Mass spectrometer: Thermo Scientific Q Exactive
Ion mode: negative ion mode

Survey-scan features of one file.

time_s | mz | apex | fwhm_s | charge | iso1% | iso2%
946 | 144.067 | 9.7e4 | 2 | - | - | -
946 | 159.103 | 9.7e4 | 2 | - | - | -
946 | 297.243 | 9.4e4 | 4 | - | - | -
946 | 100.004 | 8.7e4 | 5 | - | - | -
946 | 144.045 | 8.7e4 | 4 | - | - | -
946 | 158.082 | 7.7e4 | 4 | - | - | -
946 | 151.051 | 7.5e4 | 6 | - | - | -
946 | 138.067 | 7.5e4 | 2 | - | - | -
946 | 125.036 | 7.3e4 | 5 | - | - | -
946 | 271.228 | 6.9e4 | 4 | - | - | -
946 | 196.073 | 6.8e4 | 4 | - | - | -
946 | 199.134 | 6.8e4 | 7 | - | - | -
946 | 104.021 | 6.7e4 | 3 | - | - | -
946 | 221.155 | 6.5e4 | 3 | - | - | -
946 | 173.118 | 6.4e4 | 5 | - | - | -
946 | 125.055 | 5.9e4 | 4 | - | - | -
946 | 235.181 | 5.9e4 | 2 | - | - | -
946 | 215.051 | 5.8e4 | 6 | - | - | -
946 | 165.067 | 5.7e4 | 7 | - | - | -
946 | 172.098 | 5.5e4 | 5 | - | - | -
946 | 137.061 | 5.3e4 | 2 | - | - | -
946 | 305.161 | 5.1e4 | 2 | - | - | -
946 | 132.057 | 4.7e4 | 3 | - | - | -
946 | 137.072 | 4.7e4 | 18 | - | - | -
946 | 153.017 | 4.6e4 | 15 | - | - | -
946 | 127.051 | 4.5e4 | 11 | - | - | -
946 | 158.072 | 4.5e4 | 4 | - | - | -
946 | 153.067 | 4.4e4 | 7 | - | - | -
946 | 165.041 | 4.4e4 | 23 | - | - | -
946 | 191.113 | 4.3e4 | 4 | - | - | -
946 | 127.015 | 4.3e4 | 6 | - | - | -
946 | 152.083 | 4.2e4 | 7 | - | - | -
946 | 104.035 | 4.0e4 | 6 | - | - | -
946 | 155.083 | 4.0e4 | 2 | - | - | -
946 | 197.093 | 4.0e4 | 9 | - | - | -
946 | 239.129 | 3.8e4 | 15 | - | - | -
946 | 140.977 | 3.7e4 | 34 | - | - | -
946 | 109.030 | 3.7e4 | 6 | - | - | -
946 | 141.030 | 3.7e4 | 7 | - | - | -
946 | 134.097 | 3.5e4 | 5 | - | - | -
946 | 171.087 | 3.5e4 | 7 | - | - | -
946 | 141.067 | 3.5e4 | 6 | - | - | -
946 | 257.139 | 3.4e4 | 7 | - | - | -
946 | 143.092 | 3.3e4 | 4 | - | - | -
946 | 187.134 | 3.2e4 | 7 | - | - | -
946 | 225.113 | 3.1e4 | 6 | - | - | -
946 | 201.150 | 3.1e4 | 8 | - | - | -
946 | 166.062 | 3.1e4 | 9 | - | - | -
946 | 140.072 | 3.0e4 | 8 | - | - | -
946 | 152.047 | 2.9e4 | 14 | - | - | -
946 | 331.140 | 2.9e4 | 6 | - | - | -
946 | 151.076 | 2.8e4 | 9 | - | - | -
946 | 147.067 | 2.7e4 | 7 | - | - | -
946 | 175.946 | 7.1e4 | 103 | - | - | -
948 | 356.898 | 2.9e4 | 136 | - | - | -
949 | 372.971 | 4.2e4 | 115 | - | - | -
949 | 380.869 | 3.0e4 | 53 | - | - | -
950 | 173.957 | 7.6e4 | 17 | - | - | -
950 | 417.322 | 7.5e4 | 29 | 1 | 24 | -
950 | 94.951 | 4.3e4 | 9 | - | - | -
950 | 260.910 | 2.8e4 | 121 | - | - | -
951 | 278.921 | 5.6e4 | 69 | - | - | -
951 | 269.249 | 2.8e4 | 41 | - | - | -
951 | 154.941 | 5.7e4 | 4 | - | - | -
952 | 141.071 | 1.0e5 | 7 | - | - | -
952 | 155.063 | 7.6e4 | 7 | - | - | -
952 | 98.974 | 7.0e4 | 11 | - | - | -
952 | 198.983 | 4.1e4 | 48 | - | - | -
953 | 280.910 | 4.2e4 | 41 | - | - | -
954 | 199.947 | 3.5e4 | 63 | - | - | -
955 | 269.212 | 1.3e5 | 6 | - | - | -
955 | 135.045 | 1.2e5 | 25 | - | - | -
955 | 271.228 | 8.5e4 | 6 | - | - | -
955 | 255.197 | 2.8e4 | 7 | - | - | -
956 | 140.963 | 1.0e5 | 5 | - | - | -
958 | 165.040 | 2.7e4 | 4 | - | - | -
959 | 140.964 | 9.1e4 | 7 | - | - | -
959 | 118.051 | 8.0e4 | 10 | - | - | -
959 | 92.034 | 7.7e4 | 2 | - | - | -
959 | 154.941 | 7.2e4 | 6 | - | - | -
959 | 78.982 | 2.7e4 | 6 | - | - | -
959 | 117.075 | 2.7e4 | 7 | - | - | -
960 | 154.940 | 8.2e4 | 5 | - | - | -
960 | 293.997 | 9.6e4 | 77 | - | - | -
960 | 176.944 | 4.2e4 | 127 | - | - | -
962 | 141.071 | 9.9e4 | 4 | - | - | -
962 | 97.000 | 9.5e4 | 10 | - | - | -
962 | 155.064 | 7.8e4 | 10 | - | - | -
962 | 98.974 | 6.2e4 | 102 | - | - | -
962 | 95.011 | 5.5e4 | 6 | - | - | -
962 | 236.988 | 3.1e4 | 93 | - | - | -
963 | 112.937 | 2.9e4 | 69 | - | - | -
964 | 116.035 | 1.1e5 | 2 | - | - | -
964 | 92.034 | 8.2e4 | 2 | - | - | -
964 | 158.082 | 3.9e4 | 4 | - | - | -
965 | 96.939 | 9.5e4 | 10 | - | - | -
965 | 94.951 | 5.6e4 | 22 | - | - | -
965 | 194.819 | 3.0e4 | 22 | - | - | -
966 | 152.986 | 2.9e4 | 132 | - | - | -
967 | 141.070 | 9.8e4 | 4 | - | - | -
967 | 155.063 | 7.7e4 | 3 | - | - | -
968 | 141.071 | 7.9e4 | 4 | - | - | -
969 | 165.041 | 2.9e4 | 15 | - | - | -
973 | 155.064 | 8.7e4 | 9 | - | - | -
973 | 141.071 | 1.1e5 | 8 | - | - | -
975 | 97.000 | 8.9e4 | 8 | - | - | -
976 | 127.948 | 4.3e4 | 144 | - | - | -
976 | 165.040 | 3.3e4 | 6 | - | - | -
978 | 140.964 | 1.0e5 | 7 | - | - | -
978 | 96.939 | 8.9e4 | 10 | - | - | -
978 | 154.940 | 8.5e4 | 11 | - | - | -
978 | 130.061 | 2.4e5 | 2 | - | - | -
978 | 98.025 | 2.3e5 | 2 | - | - | -
978 | 124.052 | 2.2e5 | 2 | - | - | -
978 | 116.035 | 1.4e5 | 2 | - | - | -
978 | 135.051 | 1.1e5 | 4 | - | - | -
978 | 118.051 | 1.1e5 | 5 | - | - | -
978 | 92.034 | 1.0e5 | 2 | - | - | -
978 | 124.040 | 1.0e5 | 2 | - | - | -
978 | 164.072 | 8.7e4 | 2 | - | - | -
978 | 224.166 | 8.1e4 | 2 | - | - | -
978 | 90.028 | 7.0e4 | 2 | - | - | -
978 | 144.067 | 5.4e4 | 2 | - | - | -
978 | 165.078 | 5.1e4 | 2 | - | - | -
978 | 83.001 | 3.5e4 | 6 | - | - | -
978 | 141.067 | 3.4e4 | 6 | - | - | -
978 | 155.083 | 3.2e4 | 9 | - | - | -
978 | 166.062 | 2.9e4 | 10 | - | - | -
981 | 271.228 | 7.3e4 | 6 | - | - | -
982 | 124.052 | 1.5e5 | 3 | - | - | -
982 | 116.035 | 1.1e5 | 2 | - | - | -
982 | 141.071 | 1.0e5 | 10 | - | - | -
982 | 135.045 | 1.0e5 | 34 | - | - | -
982 | 92.034 | 9.5e4 | 2 | - | - | -
982 | 97.000 | 8.9e4 | 10 | - | - | -
982 | 118.051 | 7.5e4 | 3 | - | - | -
982 | 145.087 | 7.0e4 | 4 | - | - | -
982 | 144.067 | 4.9e4 | 4 | - | - | -
982 | 158.082 | 4.6e4 | 4 | - | - | -
982 | 172.098 | 3.1e4 | 7 | - | - | -
982 | 89.051 | 3.0e4 | 8 | - | - | -
982 | 187.134 | 3.0e4 | 7 | - | - | -
982 | 153.017 | 2.9e4 | 6 | - | - | -
983 | 269.212 | 1.1e5 | 4 | - | - | -
986 | 165.078 | 4.7e4 | 10 | - | - | -
986 | 138.067 | 3.5e4 | 10 | - | - | -
991 | 95.010 | 6.4e4 | 12 | - | - | -
993 | 141.071 | 8.7e4 | 6 | - | - | -
993 | 155.064 | 7.3e4 | 6 | - | - | -
993 | 97.001 | 6.7e4 | 5 | - | - | -
993 | 95.011 | 5.2e4 | 2 | - | - | -
993 | 194.994 | 3.1e4 | 2 | - | - | -
994 | 96.939 | 8.1e4 | 15 | - | - | -
997 | 192.911 | 2.2e5 | 91 | - | - | -
997 | 213.964 | 5.9e4 | 142 | - | - | -
998 | 288.950 | 4.4e4 | 132 | - | - | -
998 | 165.041 | 3.3e4 | 17 | - | - | -
999 | 140.964 | 7.4e4 | 4 | - | - | -
999 | 196.904 | 5.9e4 | 34 | - | - | -
999 | 96.940 | 5.5e4 | 4 | - | - | -
999 | 94.951 | 4.3e4 | 4 | - | - | -
999 | 141.070 | 9.6e4 | 12 | - | - | -
999 | 194.993 | 4.0e4 | 18 | - | - | -
1002 | 140.963 | 1.1e5 | 15 | - | - | -
1002 | 197.012 | 3.3e4 | 4 | - | - | -
1004 | 138.971 | 8.0e4 | 134 | - | - | -
1004 | 94.951 | 6.4e4 | 8 | - | - | -
1004 | 165.040 | 2.8e4 | 3 | - | - | -
1005 | 154.940 | 9.5e4 | 8 | - | - | -
1005 | 104.021 | 3.4e4 | 5 | - | - | -
1007 | 97.000 | 7.5e4 | 32 | - | - | -
1007 | 164.072 | 6.1e4 | 4 | - | - | -
1007 | 158.082 | 5.4e4 | 6 | - | - | -
1008 | 124.052 | 2.4e5 | 3 | - | - | -
1008 | 130.061 | 1.7e5 | 4 | - | - | -
1008 | 293.176 | 1.7e5 | 2 | - | - | -
1008 | 269.212 | 1.5e5 | 3 | - | - | -
1008 | 271.228 | 1.1e5 | 2 | - | - | -
1008 | 297.243 | 1.0e5 | 3 | - | - | -
1008 | 224.166 | 1.0e5 | 3 | - | - | -
1008 | 140.964 | 8.6e4 | 6 | - | - | -
1008 | 213.150 | 8.1e4 | 4 | - | - | -
1008 | 96.939 | 6.4e4 | 6 | - | - | -
1008 | 99.047 | 6.1e4 | 4 | - | - | -
1008 | 173.118 | 6.0e4 | 4 | - | - | -
1008 | 191.113 | 4.2e4 | 4 | - | - | -
1008 | 144.067 | 4.2e4 | 5 | - | - | -
1008 | 255.197 | 4.0e4 | 4 | - | - | -
1008 | 187.134 | 3.9e4 | 6 | - | - | -
1008 | 172.098 | 3.8e4 | 4 | - | - | -
1008 | 257.139 | 2.9e4 | 4 | - | - | -
1008 | 154.941 | 6.5e4 | 6 | - | - | -
1008 | 94.951 | 5.0e4 | 6 | - | - | -
1013 | 135.051 | 1.1e5 | 3 | - | - | -
1013 | 138.067 | 3.5e4 | 4 | - | - | -
1013 | 148.063 | 2.8e4 | 13 | - | - | -
1014 | 141.071 | 1.1e5 | 21 | - | - | -
1014 | 95.010 | 6.9e4 | 21 | - | - | -
1016 | 271.228 | 5.5e4 | 4 | - | - | -
1016 | 124.052 | 1.6e5 | 2 | - | - | -
